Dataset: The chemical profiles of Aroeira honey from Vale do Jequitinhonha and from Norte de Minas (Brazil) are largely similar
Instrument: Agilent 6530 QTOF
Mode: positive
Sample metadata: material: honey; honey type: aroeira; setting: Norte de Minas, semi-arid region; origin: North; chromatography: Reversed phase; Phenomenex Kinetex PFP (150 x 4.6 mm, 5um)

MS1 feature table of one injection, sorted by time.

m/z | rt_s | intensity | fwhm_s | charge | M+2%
123.115 | 673 | 2.3e3 | 9 | - | -
445.175 | 673 | 2.3e3 | 5 | - | -
350.099 | 673 | 1.6e3 | 24 | - | -
175.116 | 673 | 1.1e3 | 20 | - | -
307.112 | 673 | 1.1e3 | 8 | - | -
257.119 | 673 | 9.8e2 | 3 | - | -
160.990 | 673 | 3.7e3 | 6 | - | -
165.090 | 673 | 2.4e3 | 6 | - | -
198.124 | 673 | 1.3e3 | 12 | - | -
483.176 | 674 | 3.9e3 | 7 | 1 | -
149.055 | 674 | 2.1e3 | 3 | - | -
105.033 | 674 | 1.4e3 | 18 | - | -
313.168 | 674 | 1.2e3 | 8 | - | -
269.135 | 674 | 1.2e3 | 8 | - | -
217.105 | 674 | 1.1e3 | 10 | - | -
221.077 | 674 | 1.0e3 | 10 | - | -
182.189 | 674 | 1.9e3 | 8 | - | -
348.085 | 674 | 1.7e3 | 8 | - | -
114.090 | 674 | 1.5e3 | 32 | - | -
133.097 | 674 | 1.4e3 | 10 | - | -
360.273 | 674 | 1.4e3 | 5 | - | -
153.131 | 674 | 1.1e3 | 8 | - | -
165.054 | 674 | 1.0e3 | 11 | - | -
299.138 | 675 | 4.2e3 | 3 | - | -
127.038 | 675 | 1.5e3 | 6 | - | -
111.043 | 675 | 1.1e3 | 5 | - | -
333.156 | 675 | 2.9e3 | 6 | 1 | -
231.148 | 675 | 2.9e3 | 4 | - | -
371.165 | 675 | 2.7e3 | 8 | 1 | -
234.113 | 675 | 1.1e3 | 4 | - | -
134.891 | 675 | 1.1e3 | 15 | - | -
121.101 | 675 | 1.1e3 | 6 | - | -
123.098 | 676 | 3.3e3 | 35 | - | -
104.106 | 676 | 1.4e3 | 6 | - | -
135.043 | 676 | 2.3e3 | 9 | - | -
943.991 | 676 | 1.4e3 | 12 | - | -
255.084 | 676 | 1.2e3 | 10 | - | -
127.073 | 676 | 1.2e3 | 24 | - | -
348.118 | 676 | 1.1e3 | 3 | - | -
144.100 | 676 | 1.0e3 | 10 | - | -
